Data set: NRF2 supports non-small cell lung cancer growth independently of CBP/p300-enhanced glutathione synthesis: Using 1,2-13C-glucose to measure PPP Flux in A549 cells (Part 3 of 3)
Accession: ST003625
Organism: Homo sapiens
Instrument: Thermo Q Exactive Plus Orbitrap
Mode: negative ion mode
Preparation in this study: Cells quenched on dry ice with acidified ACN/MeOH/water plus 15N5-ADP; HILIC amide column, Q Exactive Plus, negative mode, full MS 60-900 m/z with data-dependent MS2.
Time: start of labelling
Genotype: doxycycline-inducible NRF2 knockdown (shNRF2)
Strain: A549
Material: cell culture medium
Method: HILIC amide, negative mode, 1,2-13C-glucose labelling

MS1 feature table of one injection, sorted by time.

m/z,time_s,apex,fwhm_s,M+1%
60.019,50,2.2e5,3,-
350.126,50,1.2e5,3,-
268.094,50,8.9e4,3,-
236.953,50,8.2e5,44,-
116.923,50,1.1e5,9,-
353.201,50,8.9e4,3,-
339.200,51,1.0e6,3,22
279.164,51,1.4e5,3,-
171.831,51,8.6e4,8,-
248.847,51,4.5e5,3,-
309.174,51,1.6e5,4,-
259.955,51,1.4e5,3,-
216.853,51,1.0e5,5,-
136.891,51,1.0e6,11,-
132.899,51,1.9e5,11,-
439.113,51,1.7e5,2,-
248.998,51,1.0e5,2,-
601.533,52,1.4e5,4,56
237.952,52,1.2e5,8,-
188.986,52,8.6e4,3,-
291.007,52,8.5e4,4,-
169.833,52,1.9e5,8,-
137.891,52,1.2e5,9,-
279.127,52,1.6e5,3,-
319.231,52,1.2e5,3,-
187.006,52,5.1e5,3,-
421.074,52,2.1e5,3,-
100.932,53,6.5e5,2,-
249.100,53,5.1e5,3,-
291.200,53,1.1e5,3,-
281.983,53,8.4e4,3,-
158.975,53,4.2e5,3,-
172.991,53,1.6e5,3,-
305.023,53,9.6e4,7,-
341.161,53,9.3e4,2,-
250.145,53,2.9e5,4,-
321.174,53,2.9e5,3,-
99.925,53,2.3e5,2,-
115.920,53,2.1e5,20,-
305.216,53,1.8e5,3,-
96.959,53,1.3e5,5,-
281.143,53,1.3e5,2,-
91.021,54,8.6e5,1,-
471.943,54,2.4e5,5,-
101.933,54,1.2e5,4,-
241.011,54,9.7e4,5,-
213.015,54,8.6e4,3,-
519.406,54,4.4e5,3,30
128.009,54,9.7e4,3,-
655.422,54,9.3e4,3,-
377.283,54,9.1e4,3,-
545.458,54,8.9e4,1,-
529.463,54,9.0e5,3,38
564.345,54,7.5e5,3,37
190.883,54,4.4e5,3,-
240.064,54,2.3e5,3,-
533.421,54,1.9e5,3,49
516.406,54,1.7e5,2,-
698.287,54,1.6e5,3,-
605.479,54,1.2e5,3,-
431.139,54,1.0e5,4,-
543.442,54,8.8e4,2,-
681.297,55,3.9e5,3,37
192.883,55,3.7e5,4,-
146.907,55,3.5e5,3,-
154.993,55,3.3e5,67,-
489.395,55,2.0e5,2,-
349.252,55,1.9e5,4,-
167.836,55,1.7e5,8,-
144.922,55,1.6e5,7,-
127.050,55,1.1e5,14,-
259.936,55,1.0e5,4,-
346.177,55,9.5e4,4,-
361.312,55,9.0e4,2,-
376.286,55,2.9e5,2,-
257.939,55,2.9e5,3,-
479.374,55,2.3e5,2,44
595.542,55,2.3e5,3,57
225.080,55,2.3e5,1,-
200.999,55,2.1e5,6,-
253.075,55,1.9e5,6,-
148.906,55,1.4e5,3,-
367.358,55,1.3e5,4,-
678.297,55,1.3e5,4,-
199.849,55,1.3e5,3,-
381.374,55,1.1e5,2,-
413.854,55,1.1e5,3,-
77.258,55,1.1e5,3,-
209.004,55,1.1e5,6,-
166.040,55,7.6e5,4,-
359.296,55,5.0e5,2,22
527.235,55,3.5e5,2,-
235.064,55,2.9e5,4,-
213.963,55,2.6e5,3,-
280.945,55,1.8e5,3,-
513.220,55,1.8e5,3,-
623.574,55,1.4e5,3,-
127.075,55,1.1e5,19,-
144.991,55,1.1e5,4,-
467.214,55,1.0e5,3,-
417.338,55,8.9e4,2,-
529.234,55,8.6e4,1,-
339.327,55,6.6e5,2,-
409.244,55,2.5e5,3,38
388.816,55,1.8e5,2,-
560.876,55,1.5e5,6,-
522.084,55,1.2e5,4,-
92.994,55,1.1e5,5,-
213.149,55,1.1e5,5,-
598.517,55,8.5e4,2,-
227.059,55,8.4e4,3,-
225.062,56,1.0e6,3,-
354.855,56,1.6e5,2,-
363.184,56,1.5e5,2,-
116.968,56,9.7e4,4,-
299.259,56,8.7e4,2,-
408.250,56,9.1e5,3,-
386.819,56,2.1e5,2,-
325.311,56,1.9e5,3,-
528.237,56,1.6e5,2,-
352.858,56,1.6e5,2,-
60.031,56,1.4e5,3,-
390.813,56,1.2e5,2,-
423.312,56,1.2e5,3,-
511.277,56,1.1e5,2,-
425.307,56,9.8e4,3,-
286.951,56,9.7e4,2,-
523.081,56,9.0e4,2,-
205.159,56,1.3e6,3,14
311.296,56,9.7e5,3,23
179.037,56,9.5e5,27,8
388.156,56,8.8e5,3,31
149.009,56,5.9e5,4,-
343.170,56,4.1e5,3,35
351.185,56,3.6e5,3,-
297.280,56,3.1e5,4,-
158.126,56,1.5e5,2,-
264.161,56,1.4e5,2,-
340.330,56,1.3e5,3,-
350.861,56,1.2e5,2,-
327.233,56,1.1e5,4,-
353.343,56,1.0e5,4,-
226.061,56,1.0e5,3,-
209.118,56,1.0e5,8,-
248.963,57,7.3e5,49,-
233.154,57,6.9e5,3,18
567.536,57,2.2e5,2,-
359.084,57,1.2e5,2,-
153.022,57,1.1e5,3,-
197.963,57,1.1e5,2,-
242.176,57,1.1e6,3,17
68.994,57,6.4e5,3,-
239.129,57,5.3e5,3,14
277.166,57,2.7e5,3,-
326.270,57,2.3e5,3,-
118.029,57,1.6e5,13,-
376.251,57,1.2e5,3,-
195.138,57,1.1e5,3,-
221.154,57,1.0e5,4,-
447.064,57,1.6e6,4,35
421.254,57,5.4e5,3,-
248.847,57,5.3e5,5,-
329.270,57,4.9e5,3,-
225.007,57,4.9e5,4,-
507.031,57,3.9e5,3,-
521.083,57,3.2e5,4,-
93.000,57,3.1e5,3,-
381.196,57,2.9e5,3,-
167.019,57,2.6e5,3,-
439.265,57,2.0e5,2,-
93.018,57,1.9e5,2,-
337.187,57,1.8e5,3,-
173.118,57,1.7e5,6,-
270.995,57,1.5e5,3,-
309.280,57,1.2e5,4,-
445.085,57,1.1e5,3,-
385.307,57,1.0e5,2,-
457.230,57,9.9e4,2,-
119.016,57,1.2e6,8,-
126.904,57,1.0e6,2,-
261.813,57,3.1e5,3,-
421.299,57,3.1e5,3,-
417.251,57,2.9e5,3,31
369.301,57,2.7e5,3,-
351.252,57,2.7e5,3,-
431.033,57,2.5e5,4,33
70.816,57,2.4e5,3,-
390.240,57,2.2e5,3,-
92.020,57,2.1e5,3,-
74.989,57,1.9e5,4,-
345.032,57,1.4e5,2,-
279.160,57,1.1e5,3,-
285.011,57,1.1e5,3,-
103.039,57,1.0e5,4,-
376.043,57,9.9e4,2,-
201.113,57,9.4e4,4,-
157.122,58,1.1e6,5,-
488.238,58,6.6e5,3,33
658.517,58,5.5e5,2,50
389.077,58,5.4e5,3,26
117.018,58,4.0e5,7,-
417.322,58,3.3e5,3,-
156.998,58,2.5e5,118,-
303.233,58,2.1e5,3,-
92.024,58,1.7e5,5,-
225.149,58,1.7e5,3,-
399.323,58,1.6e5,3,-
323.172,58,1.2e5,3,-
295.086,58,1.0e5,4,-
365.267,58,5.9e5,4,26
186.113,58,5.0e5,3,-
279.233,58,3.8e5,2,-
375.025,58,2.2e5,3,-
343.286,58,2.2e5,3,-
389.291,58,2.1e5,3,-
165.022,58,2.0e5,7,-
433.066,58,1.7e5,4,-
523.332,58,1.7e5,1,-
588.232,58,1.2e5,2,-
508.031,58,1.0e5,3,-
145.086,58,9.6e4,7,-
295.155,58,9.2e4,3,-
422.257,58,8.9e4,1,-
299.026,58,1.6e6,4,-
219.102,58,1.1e6,3,14
375.248,58,9.8e5,3,-
630.486,58,8.8e5,2,43
299.044,58,8.7e5,3,16
492.181,58,5.1e5,3,-
410.222,58,4.6e5,2,-
355.158,58,3.2e5,3,-
259.813,58,3.0e5,3,-
383.190,58,2.9e5,3,-
357.014,58,2.6e5,3,-
249.025,58,2.5e5,57,-
301.023,58,2.3e5,3,-
211.133,58,2.3e5,3,-
327.057,58,1.9e5,13,-
413.222,58,1.8e5,3,-
381.241,58,1.7e5,3,-
484.783,58,1.6e5,3,-
353.210,58,1.5e5,3,-
243.053,58,1.4e5,3,-
365.236,58,1.3e5,2,-
235.134,58,1.3e5,3,-
294.982,58,1.1e5,5,-
250.981,58,1.1e5,7,-
126.055,58,9.7e4,3,-
225.113,58,9.2e4,4,-
224.027,58,1.5e6,3,9
298.046,58,1.3e6,3,-
337.236,58,8.8e5,3,20
237.149,58,5.6e5,3,-
301.239,58,4.1e5,3,-
359.048,58,3.6e5,3,-
99.924,58,3.2e5,3,-
300.026,58,3.1e5,3,-
433.012,58,2.9e5,3,-
493.183,58,2.9e5,2,-
63.808,58,2.8e5,3,-
539.505,58,2.7e5,2,47
390.848,58,2.7e5,11,-
285.065,58,2.7e5,2,-
392.847,58,2.5e5,19,-
511.473,58,2.0e5,2,-
495.300,58,2.0e5,2,-
403.289,58,1.8e5,4,-
482.783,58,1.6e5,3,-
412.219,58,1.6e5,3,-
116.923,58,1.4e5,2,-
411.235,58,1.3e5,4,-
561.487,58,1.2e5,2,-
286.990,58,9.7e4,3,-
315.058,59,9.4e5,2,17
277.145,59,5.1e5,3,19
193.090,59,3.8e5,2,-
315.254,59,3.2e5,2,-
393.268,59,3.1e5,2,-
207.139,59,1.9e5,2,-
171.065,59,1.7e5,12,-
88.969,59,1.7e5,3,-
229.050,59,1.4e5,3,-
217.017,59,1.1e5,1,-
125.899,59,9.7e4,2,-
253.217,59,4.1e5,3,21
171.102,59,3.7e5,5,-
169.992,59,2.6e5,57,-
337.025,59,2.6e5,3,-
303.013,59,2.4e5,9,-
323.221,59,2.0e5,3,-
173.003,59,1.7e5,9,-
375.258,59,1.5e5,2,-
505.049,59,1.5e5,2,-
113.023,59,1.1e5,5,-
191.107,59,1.1e5,3,-
137.985,59,9.5e4,6,-
267.233,59,2.4e5,3,-
95.980,59,2.0e5,3,-
528.070,59,1.4e5,3,-
176.842,59,1.4e5,4,-
187.097,59,1.4e5,5,-
128.034,59,1.1e5,6,-
358.994,59,9.9e4,5,-
87.019,59,9.1e4,6,-
119.034,59,1.6e6,6,-
207.012,59,1.1e6,3,10
101.023,59,1.0e6,4,-
317.212,59,2.2e5,4,-
99.019,59,1.1e5,8,-
378.053,59,1.0e5,2,-
114.933,60,9.9e5,12,-
127.000,60,9.3e5,18,-
158.060,60,7.6e5,3,-
118.926,60,5.8e5,9,-
145.050,60,1.8e5,2,-
433.317,60,1.6e5,2,-
185.027,60,1.6e5,3,-
280.115,60,1.6e5,3,-
299.223,60,1.5e5,3,-
231.124,60,1.3e5,2,-
169.086,60,1.2e5,5,-
128.996,60,1.2e5,4,-
387.229,60,1.0e5,2,-
196.909,60,9.6e4,7,-
309.205,60,8.8e4,2,-
363.185,60,8.7e4,3,-
454.052,60,4.5e5,2,26
390.204,60,1.9e5,3,-
305.082,60,1.7e5,3,-
169.122,60,1.6e5,3,-
323.190,60,1.5e5,3,-
225.186,60,1.4e5,5,-
427.032,60,1.3e5,2,-
593.130,60,1.3e5,3,-
197.154,60,1.2e5,10,-
105.045,60,9.8e4,4,-
335.217,60,9.3e4,2,-
99.924,60,2.4e5,4,-
155.070,60,1.8e5,9,-
445.200,60,1.5e5,2,-
237.952,60,1.1e5,8,-
400.021,60,1.1e5,2,-
297.244,61,1.4e6,4,21
277.181,61,6.5e5,3,-
213.186,61,3.3e5,4,-
119.975,61,1.6e5,2,-
309.171,61,1.4e5,8,-
448.174,61,1.3e5,3,-
198.113,61,1.1e5,2,-
249.100,61,5.7e5,5,-
199.006,61,3.0e5,3,-
333.220,61,2.7e5,3,27
239.092,61,2.3e5,3,-
95.951,61,1.5e5,9,-
286.912,61,1.3e5,6,-
316.188,61,1.2e5,2,-
346.872,61,1.1e5,5,-
421.281,61,1.1e5,2,-
195.102,61,9.6e4,3,-
304.079,61,9.3e4,2,-
212.045,61,8.9e4,2,-
226.061,61,6.6e5,3,20
137.023,61,1.9e5,4,-
505.136,61,1.4e5,3,-
295.228,61,1.3e5,3,-
150.008,61,8.6e4,3,-
138.019,61,8.0e5,3,-
199.170,61,7.0e5,4,14
119.946,61,1.7e5,10,-
249.149,61,1.7e5,2,-
283.229,61,9.0e4,9,-
449.312,61,8.7e4,2,-
151.024,61,8.3e4,3,-
166.040,62,1.6e6,3,7
299.259,62,1.6e6,3,21
149.009,62,8.0e5,3,-
211.046,62,6.3e5,3,-
287.045,62,1.3e5,3,-
301.006,62,1.1e5,4,-
269.212,62,8.7e5,3,15
248.080,62,1.7e5,3,-
253.123,62,1.2e5,3,-
208.046,62,1.2e5,3,-
326.140,62,1.2e5,3,-
440.000,62,1.1e5,2,-
532.028,62,9.3e4,3,-
341.161,62,8.7e4,2,-
248.846,62,5.7e5,3,-
263.165,62,4.6e5,3,-
248.990,62,3.1e5,86,-
353.014,62,2.8e5,3,39
300.026,62,2.5e5,2,-
242.038,62,2.3e5,2,-
243.036,62,2.2e5,2,-
196.903,62,1.9e5,8,-
405.250,62,1.5e5,3,-
116.886,62,1.5e5,3,-
301.060,62,1.2e5,3,-
174.954,62,9.2e4,5,-
447.135,62,5.9e5,3,19
